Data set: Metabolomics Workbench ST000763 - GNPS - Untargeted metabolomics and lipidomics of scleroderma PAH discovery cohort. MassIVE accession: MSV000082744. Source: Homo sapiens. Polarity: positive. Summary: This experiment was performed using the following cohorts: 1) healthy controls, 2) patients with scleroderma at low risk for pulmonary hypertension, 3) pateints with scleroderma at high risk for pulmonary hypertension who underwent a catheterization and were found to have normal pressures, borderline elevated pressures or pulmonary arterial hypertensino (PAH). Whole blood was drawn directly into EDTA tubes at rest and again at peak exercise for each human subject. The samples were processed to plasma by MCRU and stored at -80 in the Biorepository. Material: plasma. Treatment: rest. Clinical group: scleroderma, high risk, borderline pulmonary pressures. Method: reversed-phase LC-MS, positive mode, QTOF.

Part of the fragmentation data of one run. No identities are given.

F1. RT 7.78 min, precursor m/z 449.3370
449.3384 100
59.0632 57
419.3163 16
350.3473 6
419.3418 5
419.8123 4
350.2018 2
350.3327 2
366.1786 2
410.3063 2

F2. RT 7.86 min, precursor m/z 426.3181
426.3183 100
417.3174 18
162.9460 18
100.1137 11
262.2499 11
222.0162 5
184.0720 2
86.0961 2
264.2606 2
136.9298 2
83.0924 1
224.1461 1
55.0559 1
411.3166 1
180.9601 1
81.0741 1

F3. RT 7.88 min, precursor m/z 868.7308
810.6011 100
868.7261 74
837.6583 14
184.0727 14
836.6588 10
776.5904 9
835.6663 6
630.6234 5
824.6667 4
612.6119 4
837.7007 4
835.6498 3
764.5690 3
813.6996 3
812.6346 3
630.6016 3
838.6573 3
59.0634 3

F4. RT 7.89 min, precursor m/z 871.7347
813.6830 100
871.7314 20
184.0729 15

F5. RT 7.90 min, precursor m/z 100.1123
55.0577 100
83.0873 80
100.1139 68
53.0416 3

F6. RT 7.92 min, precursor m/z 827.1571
827.1561 100
184.0717 28
797.6179 8
767.6065 3
600.6139 2
601.5972 2
767.5641 1
824.6987 1
512.3610 1
823.6622 1
797.1149 1
825.0798 1
801.6854 1
612.6077 1
643.6089 1
631.6022 1

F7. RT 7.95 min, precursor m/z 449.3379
449.3360 100
59.0629 53
428.8163 13
420.3183 13
411.3162 8
350.3463 6
366.1948 4
162.9459 3
432.2177 2

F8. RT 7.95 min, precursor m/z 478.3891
88.1130 100
478.3845 81
427.8048 29
88.0743 21
418.8002 21
448.3141 4
355.0639 4
255.0012 3

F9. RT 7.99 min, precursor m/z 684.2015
684.2010 100
429.0872 29
341.0174 19
355.0684 13
221.0827 6
281.0501 3
207.0312 3
266.9992 2
400.9841 2
147.0638 2
295.1033 1
489.0569 1

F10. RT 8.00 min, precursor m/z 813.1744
184.0723 100
801.6799 99
802.6859 92
813.1640 72
764.5891 31
765.5906 26
641.5970 15
640.5911 10
795.6763 9
632.6417 7
794.6873 7
650.6393 6
185.0766 5
124.9999 4
618.6191 3

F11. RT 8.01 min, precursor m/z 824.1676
764.5885 100
640.5967 66
765.5930 22
824.1588 11
641.6047 8

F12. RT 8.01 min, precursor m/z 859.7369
801.6814 100
859.7314 25
184.0728 18

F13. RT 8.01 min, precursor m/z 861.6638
861.6622 100
803.6891 70
823.6695 17
184.0710 12
762.5057 11
831.6483 9
802.6177 7
802.6849 7
824.6738 7
764.5872 5
774.6418 4
185.0755 4
760.5881 3
678.6249 3
186.0767 2
640.6021 2
762.5845 2

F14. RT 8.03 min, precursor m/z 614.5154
614.5175 100
100.1122 20
579.5270 15
579.3653 2
314.2768 2
453.3990 2
340.2923 2
327.2504 2
429.2316 2
563.3452 2
313.2766 2
315.2808 2
597.4691 1
281.0211 1
341.3055 1
597.5565 1
339.2842 1
369.3329 1

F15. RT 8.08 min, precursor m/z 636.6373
618.6182 100
636.6324 69
264.2681 48
537.5267 12
600.6104 11
282.2807 10
601.5130 8
59.0628 7
339.2782 3
588.6003 3

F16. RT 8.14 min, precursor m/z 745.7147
628.6015 100
646.6138 34
745.7154 29
264.2690 10
262.2518 10
610.5939 9
184.0722 5
280.2589 3
598.5922 3

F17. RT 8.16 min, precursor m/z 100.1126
55.0577 100
83.0874 79
100.1139 71
53.0424 4

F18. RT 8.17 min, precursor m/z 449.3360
449.3391 100
59.0629 44
419.3381 27
410.3314 12
428.8305 12
428.3204 7
410.8329 4
293.2112 3
419.8255 3
420.3079 2
350.3415 2
86.0974 2

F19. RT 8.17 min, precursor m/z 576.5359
277.2070 100
100.1162 75
133.0828 17

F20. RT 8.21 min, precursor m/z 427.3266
427.3258 100
418.3219 23
162.9441 13
264.2665 7
222.0230 4
406.3242 2
295.2077 2
184.0754 2
118.9209 2
136.9315 2
104.1075 1
100.1137 1
397.7847 1

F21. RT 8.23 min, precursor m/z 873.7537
815.6995 100
873.7516 16
184.0736 15

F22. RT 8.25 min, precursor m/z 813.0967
794.6846 100
632.6331 56
184.0736 56
264.2689 35
614.6238 12
788.6754 8
787.6692 8
810.6462 7
795.6666 7
616.6387 7
185.0756 6
809.6398 5
671.6237 5
650.6310 4
809.5635 3

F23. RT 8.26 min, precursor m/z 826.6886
815.6970 100
184.0729 28
778.6052 21
654.6125 9

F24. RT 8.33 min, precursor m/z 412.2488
412.2509 100
100.1121 96
83.0856 9
88.1150 4

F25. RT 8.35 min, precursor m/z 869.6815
869.6762 100
837.6785 17
811.5980 15
838.6901 12
782.5654 7
841.6114 5
778.6090 5
811.6528 5
184.0748 5
810.5854 3
863.6891 3
779.5951 3
809.6497 3
655.6212 2
855.7002 2
810.6122 2
717.5980 2
842.6034 2

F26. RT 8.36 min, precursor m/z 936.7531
878.6968 100
936.7490 25
851.6957 7
184.0728 6

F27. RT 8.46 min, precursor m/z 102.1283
102.1294 100
60.0480 43
58.0685 21
60.0846 18
74.0991 15
72.0829 3
57.0734 1

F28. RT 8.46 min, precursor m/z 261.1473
98.9778 100
99.9787 51
159.0298 48
140.0038 41
160.0355 33
201.0622 29
219.1204 23
201.0195 22
160.0015 17
141.0015 12
141.0441 10
200.0536 10
159.0005 9
200.9759 7
141.0081 5
219.1688 5
178.0957 5
55.9929 4

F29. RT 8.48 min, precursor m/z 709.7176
709.7088 100
604.6036 40
622.6120 20
88.1132 20
59.0624 6
236.2374 6
586.5967 5
610.6171 4
664.6572 2
254.2501 2
664.4481 2
574.5792 1

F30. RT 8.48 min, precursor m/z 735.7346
735.7318 100
630.6171 38
88.1133 21
648.6303 15
636.6264 13
618.6165 10
262.2543 5
264.2687 4
612.6132 4
184.0738 2
282.2779 2
339.2894 1

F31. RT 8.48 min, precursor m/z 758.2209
758.2202 100
281.0510 19
503.1060 15
429.0879 10
341.0182 9
415.0374 6
355.0694 5
221.0835 4
147.0652 2
207.0316 2
326.9648 2
295.1031 1
266.9993 1
184.0730 1

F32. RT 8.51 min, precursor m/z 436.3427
436.3387 100
149.0229 55
391.2864 49
279.1601 8
353.1821 7
167.0339 7
252.1278 5
349.2238 4
71.0843 4
265.1248 3
419.3184 3
84.0829 2
261.1451 2
353.1621 2

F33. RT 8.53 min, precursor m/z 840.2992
840.2972 100
100.1132 13
782.5828 8
184.0698 5
781.6064 4
780.6017 4
823.6539 3
656.5970 3
722.4630 3
146.9788 3
780.4468 2
763.5218 2
656.6279 2
83.0845 1
655.5560 1

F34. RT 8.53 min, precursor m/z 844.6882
844.6895 100
827.6698 20
184.0735 12
645.4607 5
837.6808 5
786.6072 5
407.1977 4
351.1374 4
243.0808 3
682.6663 3
792.6219 2
664.6608 2
589.3955 2
785.5416 1
185.0786 1
784.5663 1
463.2589 1
219.1737 1

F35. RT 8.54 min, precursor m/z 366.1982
279.0943 100
88.1129 24
366.2008 24
201.0452 8
331.2493 5
88.0735 4
181.0576 4
100.1104 4
84.0858 4
223.0992 3

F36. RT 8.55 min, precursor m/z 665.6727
665.6743 100
647.6482 59
630.5347 31
59.0635 8
279.2835 7
278.2815 6
264.2689 5
648.6735 4
280.2925 4
279.2964 4
647.5709 4
648.5416 4
648.6165 3
617.6298 3
609.3900 3
606.6114 3
647.6895 2
645.6347 2

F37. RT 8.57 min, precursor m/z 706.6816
706.6790 100
607.6215 12
59.0630 9
689.5705 8
333.2758 5
339.2878 5
385.3513 5
671.5632 4
630.6130 3
606.6174 2
589.6025 2
407.3171 1
629.5341 1
648.6338 1
411.3468 1
589.6257 1
266.2782 1
184.0695 1

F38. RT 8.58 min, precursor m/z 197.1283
197.1317 100
113.0351 36
155.0795 29
141.0875 20
114.9489 18
113.0467 17
137.1042 15
113.9535 14
155.9785 13
154.9778 9
69.9600 8
96.0481 2

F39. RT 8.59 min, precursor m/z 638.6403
620.6234 100
638.6349 29
265.2707 20
264.2691 15
602.6074 11
266.2747 7
590.6136 3
283.2824 3

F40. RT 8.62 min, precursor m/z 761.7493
644.6317 100
662.6397 31
761.7489 21
184.0725 17
264.2700 12
626.6299 5
278.2806 3

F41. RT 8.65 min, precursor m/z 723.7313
723.7321 100
618.6172 62
88.1133 31
636.6282 23
624.6273 20
264.2679 10
600.6082 5
370.3546 4
606.6157 4
369.3496 3
250.2522 3

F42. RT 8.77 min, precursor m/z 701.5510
701.5452 100
603.5200 7
333.1987 7
184.0704 6
581.5457 6
603.5468 3
184.0864 1

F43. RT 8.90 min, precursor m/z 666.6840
666.6798 100
648.6575 34
631.5499 7
59.0637 5
630.6483 4
369.3520 3
298.3095 3
264.2652 2
313.2736 2
279.2839 2
280.2977 2
608.6283 2
551.5140 2
618.6343 1
278.2831 1

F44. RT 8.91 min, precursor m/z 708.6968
708.6962 100
59.0632 11
632.6306 3
609.6379 3
435.3451 2
411.3490 2
549.4858 2
575.5088 2
650.6497 1
409.3315 1
691.5786 1
673.5899 1
663.4488 1
385.3443 1
361.3090 1
603.5291 1
437.3579 1
264.2672 1

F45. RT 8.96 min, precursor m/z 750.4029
709.3784 100
750.4051 16

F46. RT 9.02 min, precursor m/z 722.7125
722.7121 100
59.0635 11
623.6544 10
646.6473 3
605.6389 2
607.5612 1
622.6463 1
704.6930 1
687.6153 1
607.5822 1
575.4905 1
425.3554 1
604.6371 1
184.0751 1
268.2959 1
264.2685 1
423.3747 1
664.6692 1

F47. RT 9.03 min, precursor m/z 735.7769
576.5082 100
648.6693 31
367.2225 30
184.0721 27
88.1134 25
618.6187 22
462.3695 21
634.6522 20
438.3653 19
718.6066 17
575.5043 14
437.3605 14
464.3880 12
636.6551 12
700.6097 11
461.3603 10
630.6528 9
635.6532 9

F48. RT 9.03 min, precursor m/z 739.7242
652.6593 100
634.6447 46
88.1133 40
704.5695 13
648.6542 13
284.2951 5
100.1132 5
737.2287 5
686.5499 5
680.4867 4
434.2826 3

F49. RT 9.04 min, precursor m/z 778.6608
778.6525 100
743.6184 86
473.3286 22
221.0469 14
725.6106 10
761.6325 8
461.2960 6
679.6771 4
661.6691 3

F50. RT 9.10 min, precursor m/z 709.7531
709.7465 100
646.6478 43
622.6511 35
88.1123 27
664.6651 20
429.3757 14
264.2673 9
674.6113 9
628.6393 8
59.0637 6
370.3569 6
372.3695 5
594.5488 4
371.3540 3
410.3718 3
691.6714 3
691.7040 3
339.2903 3

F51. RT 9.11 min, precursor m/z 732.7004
732.6929 100
88.1131 11
184.0733 8
370.3529 3
697.5917 2
697.6456 2
371.3556 2
715.6819 1
645.5993 1
369.3512 1
393.3507 1
646.6498 1
715.6005 1
547.3380 1
697.6174 1

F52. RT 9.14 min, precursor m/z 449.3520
59.0637 100
350.3324 9
88.1120 8
366.1987 7
350.1884 7
366.1784 4

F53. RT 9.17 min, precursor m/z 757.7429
757.7407 100
100.1132 71
697.5873 7
83.0872 5

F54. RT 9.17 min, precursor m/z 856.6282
547.4694 100
545.4569 95
761.5056 75
791.5472 73
625.5154 62
856.6273 61
773.5373 54
184.0724 51
839.6704 36
597.4855 29
821.5963 27
573.4882 17
680.6175 12
521.2576 10
796.5590 10
571.4664 8
535.4370 8
339.2926 7

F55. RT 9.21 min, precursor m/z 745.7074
745.7126 100
88.0768 21
88.1132 16
184.0736 1

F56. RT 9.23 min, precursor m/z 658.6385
640.6288 100
658.6464 34
360.3530 13

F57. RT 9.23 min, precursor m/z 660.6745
642.6414 100
264.2689 73
292.3000 27
282.2785 15
252.2689 7
630.6585 6
362.3580 6
310.3097 4

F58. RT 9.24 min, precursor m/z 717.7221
59.0630 100
184.0719 40
640.6289 36
459.3117 21
60.0835 20
60.0655 13
459.2941 10
259.2015 8
700.6560 7
403.2397 7
616.1682 7
640.5918 5
88.1134 5
259.2174 5

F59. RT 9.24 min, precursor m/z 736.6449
736.6393 100
637.6671 71
701.5782 19
619.6573 12
636.6675 12
437.3624 11
463.3792 10
439.3794 10
549.4850 8
521.4564 7
431.2824 7
575.5082 5
268.2981 5
59.0639 5
465.3942 4
491.4091 4
493.4219 4
719.5834 4

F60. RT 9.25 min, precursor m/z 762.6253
680.6175 100
465.3940 48
184.0723 33
491.4067 29
601.5208 28
463.3789 25
547.4680 20
573.4894 19
545.4578 16
517.4250 16
745.6346 14
467.4114 14
575.5005 9
519.4396 8
489.3963 7
702.5918 7
579.5289 7
663.6733 5

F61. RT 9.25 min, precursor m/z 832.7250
601.5175 100
573.4916 27
184.0733 26
815.6739 11
773.4996 9
88.1121 9
547.4722 7
575.4993 6
759.5660 5
88.0787 5
649.5333 4
545.4680 3
681.6271 3
649.5052 3

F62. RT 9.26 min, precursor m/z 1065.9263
1065.9343 100
1048.8737 53
391.2878 36
184.0731 33
310.3060 28
640.6311 22
640.5972 18
924.8367 16
282.2855 13
282.2718 6

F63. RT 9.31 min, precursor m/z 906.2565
906.2578 100
429.0898 17
355.0695 11
341.0172 5
281.0511 4
221.0834 3
503.1110 2
889.2296 1
295.1042 1
415.0359 1
207.0314 1
400.9830 1
266.9981 1
147.0665 1
651.1423 1
577.1294 1
489.0558 1

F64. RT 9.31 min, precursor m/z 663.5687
663.5626 100
369.3515 46
295.2267 17
607.3923 10
551.3251 8
495.2668 7
277.2141 5
439.2085 3
161.1318 2
147.1165 2
576.4324 2
645.6822 2
646.6082 2
273.2546 2
605.5525 2
576.4012 2
175.1505 2
645.6639 2

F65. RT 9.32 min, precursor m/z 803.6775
803.6826 100
413.2654 33
743.4586 6
785.7366 6
184.0738 5
59.0637 4
743.6112 3
686.6283 3
750.4598 2
301.1423 2
686.6924 2
786.6394 1
785.7747 1
430.3602 1
221.0468 1
185.0771 1
785.6666 1

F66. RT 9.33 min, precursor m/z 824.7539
806.7357 100
264.2675 16
502.4999 16
184.0734 4

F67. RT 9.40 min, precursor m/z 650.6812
650.6838 100
632.6633 32
282.3145 12
296.3337 7
268.3002 6
368.3906 3
264.2684 3
314.3367 2
563.4159 2
633.6559 2
382.4039 2
633.6238 2
354.3695 2
300.3236 1
282.2785 1

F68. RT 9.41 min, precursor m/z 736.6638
701.5753 100
431.2801 38
683.5637 18
179.0012 14
719.5842 14
74.0981 7
463.3802 7
551.5010 6
577.5119 5
465.3942 5
365.3146 5
718.5974 4
194.9966 4
719.6172 4
437.3700 4
449.2877 3
701.6738 3

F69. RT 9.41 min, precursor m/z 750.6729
750.6617 100
549.4868 20
88.1137 11
477.3933 6
651.6867 4
479.4081 3
451.3808 3
521.4557 2
505.4239 2
493.4232 2
535.4713 1
563.5034 1
577.5150 1
715.5983 1
507.4388 1
491.4055 1
88.0775 1
453.3870 1

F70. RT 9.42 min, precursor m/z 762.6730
184.0732 100
577.5169 33
549.4846 31
489.3917 28
463.3773 28
100.1135 23
603.5388 22
575.5011 22
551.5054 21
491.4102 20
680.6177 19
465.3929 15
369.3513 14
521.4590 13
495.4402 11
185.0771 10
517.4205 9
547.4841 8

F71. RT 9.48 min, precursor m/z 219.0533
98.9755 100
159.0322 32
158.9959 17
54.9897 4
71.9575 4

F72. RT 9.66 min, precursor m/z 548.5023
475.4124 100
548.5021 95
419.3489 81
149.0586 39
107.0503 23
167.0717 23
531.4689 10
102.1275 5
531.4982 5
163.1077 3

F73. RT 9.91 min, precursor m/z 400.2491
88.1133 100
400.2529 26
88.0773 9
383.2941 6
100.1111 5
74.0969 5
271.1567 5
197.0721 3

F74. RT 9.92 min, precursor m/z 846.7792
549.4791 100
829.7167 90
548.4757 88
601.5095 76
575.4935 68
573.4813 57
547.4677 55
600.5063 54
550.4907 52
551.4936 51
574.4905 50
572.4752 34
546.4579 26
811.7062 16
603.5253 16
599.5010 14
602.5223 12
576.5046 11
